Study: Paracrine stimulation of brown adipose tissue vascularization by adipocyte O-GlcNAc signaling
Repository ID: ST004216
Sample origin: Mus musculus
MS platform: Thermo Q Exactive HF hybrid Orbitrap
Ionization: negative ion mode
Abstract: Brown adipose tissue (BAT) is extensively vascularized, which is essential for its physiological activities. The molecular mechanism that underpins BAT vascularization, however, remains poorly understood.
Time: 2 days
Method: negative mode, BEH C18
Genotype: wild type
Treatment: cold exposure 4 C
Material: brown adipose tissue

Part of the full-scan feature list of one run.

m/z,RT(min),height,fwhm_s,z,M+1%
175.9687,13.36,1.4e4,26,-,-
158.9786,13.38,1.2e5,4,-,-
105.0193,13.38,3.3e4,9,-,-
101.0244,13.39,9.1e4,15,-,-
130.0874,13.41,7.9e4,4,-,-
130.9837,13.42,2.4e4,40,-,-
75.0087,13.42,3.0e5,6,-,-
158.9787,13.42,1.2e5,4,-,-
112.9857,13.45,7.8e4,5,-,-
124.0404,13.45,6.1e4,12,-,-
96.9696,13.45,5.0e4,4,-,-
145.0507,13.45,1.6e4,6,-,-
99.9258,13.46,2.9e4,22,-,-
158.9786,13.48,1.2e5,3,-,-
75.0087,13.50,3.0e5,6,-,-
88.9880,13.50,1.3e5,15,-,-
105.0193,13.50,4.3e4,24,-,-
122.0248,13.53,8.8e4,7,-,-
130.0874,13.53,8.0e4,15,-,-
112.9857,13.53,7.2e4,4,-,-
159.9794,13.54,1.6e4,59,1,20
158.9787,13.55,1.2e5,4,1,4
145.0507,13.55,1.3e4,4,-,-
121.0296,13.56,2.1e5,6,-,-
75.0087,13.57,3.1e5,5,-,-
145.0507,13.59,1.5e4,2,-,-
179.0561,13.59,1.4e4,13,-,-
158.9786,13.60,1.1e5,2,-,-
121.0296,13.61,1.9e5,6,-,-
146.9614,13.61,5.8e4,31,-,-
87.0087,13.61,3.0e4,23,-,-
88.9880,13.62,1.2e5,14,-,-
122.0248,13.62,8.8e4,4,-,-
145.0507,13.62,1.5e4,5,-,-
179.0561,13.64,1.7e4,7,-,-
158.9787,13.65,1.1e5,5,-,-
101.0244,13.65,8.7e4,5,-,-
130.9923,13.65,7.4e4,14,-,-
75.0087,13.66,2.7e5,4,-,-
161.0457,13.68,8.5e4,8,-,-
75.0087,13.70,3.1e5,4,-,-
112.9857,13.73,7.1e4,7,-,-
96.9696,13.73,4.0e4,18,-,-
158.9787,13.74,1.1e5,7,-,-
101.0244,13.74,8.9e4,4,-,-
161.0457,13.75,8.6e4,18,-,-
99.9258,13.75,3.1e4,2,-,-
75.0087,13.78,2.9e5,3,-,-
121.0296,13.80,8.7e4,2,-,-
112.9857,13.83,7.4e4,6,-,-
145.0507,13.83,1.4e4,10,-,-
158.9787,13.84,9.8e4,4,-,-
75.0087,13.85,2.7e5,8,-,-
88.9880,13.85,1.1e5,2,-,-
101.0244,13.85,8.8e4,10,-,-
105.0193,13.85,4.1e4,38,-,-
158.9787,13.87,9.9e4,4,-,-
88.9880,13.87,9.6e4,11,-,-
130.9923,13.87,8.1e4,19,-,-
99.9258,13.87,2.8e4,16,-,-
146.9614,13.89,6.4e4,8,-,-
112.9857,13.90,7.5e4,6,-,-
145.0507,13.90,1.6e4,3,-,-
121.0297,13.93,6.7e4,4,-,-
145.0507,13.93,1.6e4,4,-,-
75.0087,13.94,2.6e5,3,-,-
146.9614,13.96,7.2e4,4,-,-
101.0244,13.97,8.8e4,8,-,-
165.0194,13.97,8.6e4,4,-,-
130.0874,13.97,7.9e4,8,-,-
112.9857,14.00,7.5e4,5,-,-
130.0874,14.04,7.5e4,5,-,-
146.9614,14.04,6.7e4,5,-,-
145.0507,14.05,1.5e4,9,-,-
165.0194,14.05,6.4e4,19,-,-
88.9880,14.08,9.0e4,4,-,-
75.0087,14.09,2.8e5,3,-,-
179.0561,14.09,1.5e4,20,-,-
124.0404,14.10,6.1e4,35,-,-
130.9923,14.11,7.7e4,33,-,-
130.0874,14.12,8.2e4,13,-,-
146.9614,14.12,7.7e4,11,-,-
88.9880,14.12,8.0e4,5,-,-
112.9857,14.13,7.6e4,13,1,3
122.0248,14.14,9.9e4,40,-,-
101.0244,14.14,8.8e4,9,-,-
208.9364,14.14,2.1e4,40,-,-
103.0401,14.18,3.9e4,36,-,-
161.0457,14.19,8.5e4,16,-,-
101.0244,14.21,8.5e4,5,-,-
88.9880,14.22,8.0e4,3,-,-
145.0507,14.25,1.4e4,9,-,-
75.0087,14.26,2.7e5,4,-,-
99.9258,14.26,2.7e4,22,-,-
87.0087,14.26,3.1e4,48,-,-
146.9614,14.29,7.2e4,2,-,-
88.9880,14.30,9.0e4,4,-,-
101.0244,14.30,8.4e4,3,-,-
129.9759,14.31,3.6e4,19,-,-
179.0561,14.31,1.4e4,14,-,-
